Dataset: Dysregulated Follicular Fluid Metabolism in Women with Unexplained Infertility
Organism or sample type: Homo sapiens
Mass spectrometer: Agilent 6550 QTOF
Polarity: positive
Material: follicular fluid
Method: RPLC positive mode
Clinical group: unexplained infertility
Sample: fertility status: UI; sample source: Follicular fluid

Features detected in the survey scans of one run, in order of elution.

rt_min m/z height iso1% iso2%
10.31 447.3750 2.2e4 34 -
10.31 542.4690 2.2e4 - -
10.31 654.5232 2.1e4 42 -
10.31 582.4654 2.1e4 38 -
10.31 317.2406 2.1e4 - -
10.31 547.4253 2.0e4 34 -
10.31 331.2213 2.0e4 25 -
10.31 751.6089 1.9e4 47 -
10.31 423.3758 1.8e4 40 -
10.36 640.5436 2.7e5 37 -
10.36 617.4676 1.2e5 35 -
10.36 368.4198 1.1e5 26 -
10.36 299.1347 1.0e5 16 7
10.36 638.5273 8.3e4 37 -
10.36 415.2058 5.5e4 25 -
10.36 417.3666 4.8e4 28 -
10.36 595.4874 4.4e4 - -
10.36 475.2908 4.3e4 32 -
10.36 615.4515 2.8e4 45 -
10.36 119.0835 2.6e4 - -
10.36 480.4336 2.5e4 35 -
10.36 636.5106 2.3e4 - -
10.36 297.2368 2.2e4 - -
10.36 432.2321 2.0e4 27 -
10.36 589.4373 1.9e4 - -
10.40 484.4669 1.6e6 30 5
10.40 642.5599 5.2e5 39 9
10.40 619.4841 3.4e5 - -
10.40 577.4752 1.5e5 36 -
10.40 279.2277 1.2e5 17 -
10.40 609.2732 1.2e5 33 7
10.40 281.2433 9.8e4 18 -
10.40 579.4896 7.7e4 37 9
10.40 614.5271 7.3e4 36 -
10.40 612.5118 5.1e4 39 -
10.40 263.2327 5.0e4 19 -
10.40 591.4529 4.9e4 - -
10.40 419.3816 3.5e4 28 -
10.40 628.5412 3.2e4 - -
10.40 453.3985 3.0e4 34 -
10.40 245.2224 2.8e4 - -
10.40 538.4155 2.8e4 - -
10.40 423.4607 2.7e4 30 -
10.40 594.4888 2.7e4 - -
10.40 299.2537 2.5e4 - -
10.40 253.2484 2.3e4 - -
10.40 437.3904 2.2e4 32 -
10.40 549.4432 2.1e4 46 -
10.40 482.4491 2.0e4 36 -
10.40 610.4964 1.9e4 47 -
10.40 409.3781 1.9e4 33 -
10.40 317.2614 1.9e4 - -
10.40 327.2479 1.9e4 - -
10.40 567.4583 1.8e4 - -
10.46 575.4593 1.1e5 58 -
10.46 596.5148 9.3e4 48 -
10.46 533.4495 8.2e4 34 -
10.46 385.3408 7.6e4 28 -
10.46 621.5146 5.6e4 - -
10.46 616.5420 5.1e4 43 -
10.46 593.4675 5.1e4 - -
10.46 551.3211 5.0e4 39 -
10.46 557.4490 4.9e4 40 -
10.46 573.4424 4.2e4 38 -
10.46 596.3787 4.2e4 42 -
10.46 564.4317 4.1e4 49 -
10.46 551.4597 3.4e4 45 -
10.46 369.3457 3.3e4 31 -
10.46 597.4405 2.8e4 43 -
10.46 670.5531 2.5e4 40 -
10.46 570.4996 2.3e4 44 -
10.46 426.4601 1.9e4 - -
10.46 515.4399 1.9e4 - -
10.46 498.4791 1.8e4 42 -
10.50 622.5322 1.5e5 35 -
10.50 559.4648 1.2e5 36 -
10.50 647.5035 6.0e4 38 18
10.50 599.4571 3.7e4 41 -
10.50 670.4630 3.3e4 44 -
10.50 672.5667 2.6e4 - -
10.56 673.5205 2.2e5 37 -
10.56 561.4803 1.1e5 35 10
10.56 624.5465 8.0e4 35 -
10.56 598.5317 6.4e4 39 -
10.56 862.6137 3.3e4 46 15
10.56 590.4476 2.9e4 - -
10.56 884.5956 2.8e4 48 -
10.56 601.4714 2.4e4 41 -
10.56 517.4535 2.2e4 - -
10.56 516.4228 2.1e4 - -
10.60 512.4986 7.2e6 36 6
10.60 531.4020 4.0e5 30 8
10.60 556.5131 4.1e4 34 -
10.60 661.5191 3.0e4 42 -
10.60 682.5545 2.6e4 45 -
10.60 553.3853 2.5e4 34 -
10.60 544.4534 2.5e4 44 -
10.60 538.4747 2.3e4 39 -
10.60 355.2786 1.8e4 - -
10.65 429.3671 1.2e5 - -
10.65 430.3731 1.0e5 - -
10.65 592.4579 8.6e4 - -
10.65 431.3806 7.2e4 25 -
10.65 697.5163 5.2e4 - -
10.65 520.5014 4.7e4 35 -
10.65 538.5120 4.4e4 35 -
10.65 752.5775 2.2e4 48 -
10.69 675.5366 1.0e6 42 10
10.69 723.5329 1.1e5 44 -
10.69 568.4201 8.2e4 44 12
10.69 698.5033 4.6e4 - -
10.69 687.5344 2.5e4 46 -
10.69 526.5109 1.9e4 35 -
10.69 796.6038 1.9e4 45 -
10.69 719.5594 1.8e4 46 -
10.75 701.5519 2.9e6 43 -
10.75 184.0707 1.8e5 6 -
10.75 584.5475 1.9e4 41 -
10.80 540.5291 4.2e6 35 6
10.80 689.5517 3.2e5 38 8
10.80 725.5464 1.1e5 43 -
10.80 537.5281 8.9e4 - -
10.80 727.5644 7.6e4 42 -
10.80 774.5525 2.5e4 56 -
10.80 715.5638 1.8e4 64 -
10.85 703.5673 4.0e6 40 10
10.85 730.5299 9.9e4 39 -
10.85 754.5292 6.6e4 44 -
10.85 764.5133 6.3e4 46 -
10.85 740.5133 5.5e4 46 -
10.85 716.5134 2.8e4 - -
10.85 778.5296 2.1e4 44 -
10.89 708.5042 3.9e5 43 9
10.89 780.5448 2.0e5 45 -
10.89 756.5450 2.0e5 41 -
10.89 729.5817 2.0e5 50 27
10.89 663.4457 1.7e5 42 9
10.89 732.5439 7.3e4 36 -
10.89 724.5206 6.3e4 - -
10.89 804.5426 4.2e4 47 -
10.89 748.5201 2.9e4 42 -
10.89 742.5290 2.6e4 - -
10.89 717.5781 2.2e4 43 -
10.89 722.5191 1.9e4 - -
10.95 782.5614 1.5e6 45 -
10.95 806.5610 4.6e5 48 -
10.95 568.5592 1.9e5 35 6
10.95 766.5618 4.3e4 41 -
10.95 750.5337 4.3e4 44 -
10.95 744.5451 3.9e4 41 20
10.95 830.5582 2.7e4 49 -
11.00 758.5617 1.4e6 41 -
11.00 769.5547 2.3e4 62 22
11.07 808.5747 1.9e5 37 -
11.07 752.5493 2.4e4 45 -
11.41 785.5794 1.9e5 - -
11.55 760.5769 4.8e5 40 -
11.80 786.5934 1.4e6 45 -
11.80 810.5932 6.2e5 52 -
11.80 836.6064 1.4e5 46 -
11.80 834.5911 1.0e5 51 -
11.80 734.5605 4.3e4 41 9
11.85 812.6083 9.9e5 46 20
11.85 838.6219 1.3e5 43 15
11.85 796.6116 9.4e4 47 -
11.85 757.6121 3.3e4 - -
11.85 822.6276 3.1e4 50 -
11.85 746.5979 2.9e4 45 24
11.85 770.5946 2.4e4 - -
11.85 744.5798 2.0e4 - -
11.85 783.6228 1.8e4 - -
11.90 788.6080 8.1e5 43 11
11.90 762.5913 2.3e5 38 8
11.90 369.3465 1.8e5 25 4
11.90 872.7602 1.1e5 57 -
11.90 848.7598 8.7e4 54 -
11.90 898.7749 7.8e4 56 -
11.90 809.6406 4.9e4 - -
11.90 772.6119 2.9e4 - -
11.90 846.7435 2.6e4 58 -
11.90 575.4952 2.5e4 38 -
11.90 896.7583 2.3e4 61 -
11.90 848.6418 2.1e4 55 -
11.90 857.7466 2.0e4 55 -
11.96 902.8077 4.9e5 60 -
11.96 876.7915 4.2e5 49 -
11.96 874.7765 3.5e5 57 -
11.96 759.6289 2.8e5 63 18
11.96 900.7913 2.1e5 55 -
11.96 850.7747 9.2e4 50 17
11.96 926.8058 8.7e4 56 -
11.96 577.5110 5.9e4 36 10
11.96 924.7893 4.0e4 60 -
11.96 888.7900 3.4e4 57 -
11.96 879.7216 3.1e4 - -
11.96 603.5259 2.8e4 36 17
11.96 881.7430 2.5e4 50 -
11.96 601.5104 2.5e4 40 -
12.02 811.6601 1.1e6 58 -
12.02 785.6453 6.4e5 - -
12.02 904.8223 4.6e5 53 17
12.02 928.8210 1.1e5 51 -
12.02 930.8360 9.1e4 50 28
12.02 850.6579 6.1e4 49 -
12.02 824.6431 5.4e4 - -
12.02 890.8046 3.4e4 53 28
12.02 825.6576 2.7e4 81 -
12.02 952.8193 2.3e4 63 -
12.07 833.6404 2.2e4 - -
12.07 791.6214 2.0e4 24 -
12.11 876.6735 6.7e4 52 -
12.19 799.6605 3.6e5 52 -
12.19 878.6897 1.5e5 51 28
12.19 773.6435 1.1e5 48 14
12.19 852.6730 6.2e4 48 -
12.19 184.0703 2.4e4 - -
12.23 854.6868 2.9e4 43 -
12.23 904.7036 2.0e4 53 -
12.35 813.6757 3.4e6 51 -
12.35 787.6601 1.4e6 48 14
12.46 835.6563 9.8e4 53 -
12.52 827.6900 1.2e5 51 -
12.57 801.6764 8.1e5 50 13
12.75 815.6906 2.2e6 46 13
12.75 841.7038 2.4e4 53 -
12.82 837.6715 1.2e5 45 17
12.82 829.7049 1.2e5 46 15
12.82 823.6551 3.8e4 - -
12.93 315.2272 3.7e4 24 -
13.15 540.5277 1.9e4 39 7
13.21 682.3547 6.4e4 36 8
13.21 460.2630 6.3e4 - -
13.77 118.0853 1.8e4 - -
14.22 832.5727 2.7e4 - -
14.41 760.5768 4.8e5 - -
14.41 804.5414 2.3e4 - -
14.53 708.5020 2.1e4 - -
14.59 768.5797 4.8e4 - -
14.64 794.5955 4.6e4 48 -
14.71 808.5755 2.1e5 41 -
14.71 766.5646 3.5e4 45 -
14.77 783.5648 3.0e5 - -
14.90 780.5428 3.9e4 47 -
14.97 782.5621 6.2e5 - -
14.97 806.5605 2.0e5 47 -
14.97 769.5829 2.1e4 - -
15.03 758.5621 8.0e5 45 -
15.03 811.5958 2.5e5 - -
15.03 834.5906 8.8e4 47 -
15.09 784.5769 5.3e5 46 -
15.09 761.5798 1.9e5 - -
15.34 813.6108 1.3e5 32 9
15.34 734.5599 3.6e4 - -
15.96 102.1260 1.9e4 - -
16.28 582.5854 5.7e4 39 -
16.28 610.6163 5.1e4 42 8
16.35 537.5285 1.2e5 35 6
16.35 565.5592 8.1e4 37 7
16.61 609.2729 1.1e5 34 7
16.61 158.1510 2.5e4 10 -
16.67 338.3367 8.8e4 20 3
16.75 812.6590 5.9e4 - -
16.75 788.6581 4.9e4 25 6
16.75 731.5965 3.7e4 46 -
16.75 475.2906 2.4e4 26 -
16.75 729.5807 2.0e4 51 -
16.81 703.5671 2.3e5 37 10
16.81 701.5501 3.4e4 42 -
16.94 496.3342 4.6e6 25 4
16.94 524.3650 1.5e6 28 4
16.94 522.3494 6.0e5 26 -
16.94 520.3356 5.6e5 28 -
16.94 544.3333 3.5e5 26 -
16.94 546.3477 2.1e5 26 8
16.94 518.3154 1.5e5 24 -
16.94 494.3174 6.5e4 25 -
16.94 568.3320 5.8e4 31 -
16.94 510.3490 5.0e4 26 5
16.94 480.3379 3.1e4 24 -
16.94 482.3527 3.1e4 28 -
16.94 478.3224 3.0e4 24 -
16.94 570.3465 2.9e4 29 -
16.94 730.2572 2.5e4 32 81
16.94 482.3180 2.4e4 24 -
16.94 508.3686 2.3e4 28 -
16.94 542.3153 2.3e4 30 -
16.94 184.0703 2.2e4 - -
17.00 702.2307 7.8e4 27 90
17.00 585.2204 5.9e4 34 31
17.00 104.1054 5.3e4 5 -
17.00 468.3017 2.9e4 24 -
17.00 706.2257 2.1e4 27 -
17.43 179.0630 8.5e4 - -
17.48 177.0670 4.7e4 8 -
17.48 119.0261 2.5e4 4 53
17.54 198.9981 2.5e4 - -
17.54 197.0021 1.8e4 - -
